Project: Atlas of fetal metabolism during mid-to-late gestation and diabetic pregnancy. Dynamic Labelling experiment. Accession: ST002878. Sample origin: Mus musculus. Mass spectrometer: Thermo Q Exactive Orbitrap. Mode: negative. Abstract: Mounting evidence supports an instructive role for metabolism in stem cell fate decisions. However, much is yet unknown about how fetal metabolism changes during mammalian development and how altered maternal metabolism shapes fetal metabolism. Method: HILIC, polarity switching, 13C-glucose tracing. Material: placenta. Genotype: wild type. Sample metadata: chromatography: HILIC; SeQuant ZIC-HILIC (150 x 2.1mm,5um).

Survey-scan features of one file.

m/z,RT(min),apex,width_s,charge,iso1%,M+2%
260.1280,16.22,9.0e3,47,-,-,-
436.8247,16.28,4.5e4,507,-,-,-
291.1988,16.28,1.2e4,680,-,-,-
250.0354,16.28,1.2e4,426,-,-,-
510.8737,16.28,8.6e3,44,-,-,-
496.8346,16.33,8.8e3,84,-,-,-
151.0609,16.33,8.6e3,20,-,-,-
156.0551,16.33,8.0e3,40,-,-,-
174.9655,16.33,8.0e3,23,-,-,-
166.0600,16.39,3.1e4,20,-,-,-
456.8254,16.39,8.6e3,101,-,-,-
518.8164,16.39,8.0e3,44,-,-,-
226.1073,16.39,7.9e3,57,-,-,-
498.7980,16.44,1.3e4,366,-,-,-
397.8363,16.44,1.2e4,136,-,-,-
154.0494,16.44,7.8e3,13,-,-,-
162.9588,16.50,1.9e5,24,-,-,-
542.7892,16.50,1.4e4,301,-,-,-
377.8404,16.50,1.1e4,101,-,-,-
172.9910,16.50,8.1e3,60,-,-,-
119.0599,16.50,7.7e3,43,-,-,-
400.8390,16.50,7.5e3,30,-,-,-
221.0805,16.50,7.4e3,30,-,-,-
536.7820,16.50,7.3e3,63,-,-,-
215.0915,16.50,7.0e3,20,-,-,-
376.8586,16.55,9.1e4,527,-,-,-
94.9822,16.61,1.5e4,13,-,-,-
131.0698,16.61,8.3e3,30,-,-,-
139.9365,16.61,7.7e3,81,-,-,-
385.8591,16.72,1.4e4,245,-,-,-
388.0279,16.72,7.4e3,37,-,-,-
149.0591,16.72,7.1e3,47,-,-,-
269.2111,16.78,1.0e4,261,-,-,-
378.8564,16.78,9.1e3,17,-,-,-
162.9587,16.83,1.9e5,23,-,-,-
482.8224,16.83,2.0e4,402,-,-,-
454.8356,16.83,1.2e4,336,-,-,-
290.8872,16.83,1.1e4,131,-,-,-
297.2422,16.83,9.5e3,121,-,-,-
200.1722,16.83,8.4e3,53,-,-,-
71.0123,16.83,7.3e3,27,-,-,-
292.8737,16.83,6.7e3,33,-,-,-
125.0592,16.89,8.7e3,87,-,-,-
159.1010,16.89,6.6e3,17,-,-,-
123.9005,16.95,9.6e3,37,-,-,-
208.9331,17.00,1.8e4,77,-,-,-
236.8691,17.00,7.5e3,27,-,-,-
94.9947,17.05,7.8e3,53,-,-,-
398.8383,17.11,1.1e4,89,-,-,-
139.9365,17.11,7.9e3,23,-,-,-
169.1218,17.11,7.5e3,27,-,-,-
200.0562,17.16,8.3e3,33,-,-,-
430.8178,17.22,9.3e3,84,-,-,-
456.8248,17.22,9.2e3,33,-,-,-
260.1280,17.22,7.8e3,33,-,-,-
378.8559,17.28,9.0e3,47,-,-,-
347.8570,17.28,7.5e3,53,-,-,-
166.0458,17.33,1.7e4,100,-,-,-
442.8304,17.33,1.2e4,251,-,-,-
310.8842,17.33,1.0e4,153,-,-,-
262.1437,17.33,9.7e3,70,-,-,-
246.0560,17.33,9.3e3,33,-,-,-
210.9302,17.33,7.7e3,23,-,-,-
161.0816,17.33,7.3e3,20,-,-,-
134.8931,17.39,1.7e4,73,-,-,-
109.0280,17.39,8.2e3,30,-,-,-
140.0337,17.61,8.1e3,70,-,-,-
295.9099,17.67,8.2e3,40,-,-,-
308.0562,17.72,9.4e3,40,-,-,-
94.9946,17.72,9.0e3,27,-,-,-
388.0278,17.83,1.0e4,36,-,-,-
377.8401,17.88,1.3e4,138,-,-,-
157.0603,17.94,8.1e3,36,-,-,-
156.9503,17.94,8.1e3,33,-,-,-
137.0228,18.00,9.4e3,116,-,-,-
256.9146,18.05,1.9e4,449,-,-,-
416.8306,18.05,9.8e3,72,-,-,-
215.0916,18.05,8.9e3,23,-,-,-
239.8701,18.05,8.7e3,63,-,-,-
336.8663,18.11,1.1e5,513,1,20,-
574.7804,18.11,9.0e3,62,-,-,-
117.0443,18.11,7.5e3,36,-,-,-
496.8347,18.16,1.0e4,105,-,-,-
96.9911,18.16,9.9e3,143,-,-,-
336.8972,18.16,9.7e3,33,-,-,-
208.0964,18.16,8.3e3,63,-,-,-
219.0872,18.16,7.7e3,23,-,-,-
630.7754,18.21,1.9e4,332,-,-,-
112.0024,18.21,9.5e3,23,-,-,-
312.9023,18.27,1.6e4,424,-,-,-
510.8734,18.27,1.2e4,142,-,-,-
354.9198,18.27,9.0e3,105,-,-,-
343.0619,18.27,8.8e3,26,-,-,-
109.0280,18.27,8.8e3,30,-,-,-
153.0654,18.32,4.4e4,33,-,-,-
204.0875,18.32,9.3e3,59,-,-,-
377.1405,18.32,9.0e3,56,-,-,-
327.9836,18.32,8.9e3,46,-,-,-
85.0392,18.32,7.9e3,30,-,-,-
262.1437,18.38,1.0e4,30,-,-,-
143.0446,18.38,8.8e3,46,-,-,-
296.8737,18.43,2.4e4,443,-,-,-
338.8629,18.43,1.2e4,176,-,-,-
374.8509,18.43,9.0e3,106,-,-,-
414.8432,18.49,6.0e4,497,-,-,-
385.8591,18.49,1.1e4,92,-,-,-
125.0956,18.49,9.5e3,33,-,-,-
392.8327,18.60,2.1e4,506,-,-,-
525.9708,18.60,1.2e4,106,-,-,-
644.8154,18.60,1.0e4,129,-,-,-
366.0457,18.60,8.5e3,53,-,-,-
207.0873,18.60,8.3e3,26,-,-,-
260.1279,18.60,8.2e3,30,-,-,-
276.9427,18.65,1.2e4,122,-,-,-
430.8168,18.71,1.1e4,95,-,-,-
274.8908,18.71,9.7e3,36,-,-,-
310.8841,18.71,9.4e3,30,-,-,-
185.9630,18.71,9.4e3,209,-,-,-
118.0074,18.76,1.5e5,466,-,-,-
484.8772,18.76,1.4e4,112,-,-,-
366.8493,18.76,1.3e4,192,-,-,-
412.8606,18.76,1.3e4,411,-,-,-
415.8431,18.76,1.2e4,467,-,-,-
200.0925,18.76,1.0e4,33,-,-,-
436.8670,18.76,9.9e3,122,-,-,-
150.0002,18.76,7.8e3,20,-,-,-
255.9174,18.82,2.7e4,439,-,-,-
182.9870,18.82,9.8e3,69,-,-,-
141.0541,18.82,9.6e3,105,-,-,-
292.8738,18.87,8.8e3,76,-,-,-
219.0873,18.93,8.6e3,73,-,-,-
525.9708,18.98,1.1e4,20,-,-,-
131.0697,18.98,9.7e3,131,-,-,-
397.8361,19.03,9.1e3,23,-,-,-
168.0762,19.03,8.4e3,26,-,-,-
103.0385,19.09,1.0e4,154,-,-,-
269.2111,19.09,9.7e3,59,-,-,-
177.0905,19.09,9.5e3,43,-,-,-
414.8559,19.15,1.4e4,359,-,-,-
398.8387,19.20,1.2e4,86,-,-,-
358.8467,19.20,1.1e4,86,-,-,-
166.9558,19.20,1.0e4,131,-,-,-
354.8768,19.25,8.4e4,500,-,-,-
334.8839,19.25,1.1e4,175,-,-,-
310.8842,19.25,8.1e3,27,-,-,-
166.0456,19.31,1.7e4,155,-,-,-
514.8145,19.31,1.0e4,59,-,-,-
134.8930,19.37,1.5e4,72,-,-,-
350.8685,19.37,1.2e4,72,-,-,-
338.8630,19.37,9.2e3,26,-,-,-
209.0893,19.42,9.4e3,56,-,-,-
242.1028,19.42,8.8e3,17,-,-,-
210.0770,19.48,9.8e3,95,-,-,-
226.0719,19.48,9.6e3,33,-,-,-
354.8889,19.53,9.7e3,23,-,-,-
260.1280,19.53,9.0e3,49,-,-,-
157.0602,19.53,9.0e3,23,-,-,-
352.8401,19.59,1.4e4,434,-,-,-
224.0817,19.59,1.0e4,17,-,-,-
221.0666,19.59,9.8e3,23,-,-,-
125.0956,19.64,9.3e3,50,-,-,-
240.9485,19.70,1.2e4,428,-,-,-
156.9472,19.70,9.5e3,36,-,-,-
510.8732,19.70,9.4e3,30,-,-,-
234.9558,19.75,1.3e4,196,-,-,-
366.8494,19.86,1.3e4,42,-,-,-
386.8457,19.86,9.7e3,43,-,-,-
80.0103,19.86,8.5e3,26,-,-,-
156.9539,19.92,1.2e4,20,-,-,-
214.9376,19.97,1.1e4,128,-,-,-
474.8217,19.97,9.5e3,39,-,-,-
128.0701,19.97,9.3e3,82,-,-,-
157.0602,20.02,9.9e3,29,-,-,-
220.0826,20.02,9.5e3,29,-,-,-
169.0602,20.02,8.8e3,39,-,-,-
210.0769,20.08,1.0e4,26,-,-,-
354.8889,20.08,8.7e3,20,-,-,-
208.9331,20.13,1.7e4,111,-,-,-
126.0657,20.13,9.8e3,65,-,-,-
264.9508,20.13,9.6e3,66,-,-,-
156.9549,20.24,1.5e4,128,-,-,-
94.9946,20.24,1.3e4,79,-,-,-
215.0917,20.29,1.3e4,259,-,-,-
94.9883,20.29,1.3e4,254,-,-,-
276.9427,20.35,1.2e4,78,-,-,-
207.0508,20.40,9.9e3,42,-,-,-
233.9353,20.46,1.2e4,329,-,-,-
94.9945,20.46,1.2e4,16,-,-,-
269.2109,20.46,1.0e4,26,-,-,-
314.8967,20.46,9.8e3,29,-,-,-
498.7984,20.51,1.1e4,26,-,-,-
210.0768,20.57,1.4e4,29,-,-,-
510.8734,20.57,1.3e4,85,-,-,-
310.8843,20.57,9.4e3,49,-,-,-
208.0964,20.57,7.8e3,65,-,-,-
547.9526,20.62,1.7e4,429,-,-,-
203.0921,20.62,1.5e4,391,-,-,-
137.0228,20.62,1.0e4,115,-,-,-
96.0439,20.62,9.4e3,65,-,-,-
214.9252,20.67,1.9e4,375,-,-,-
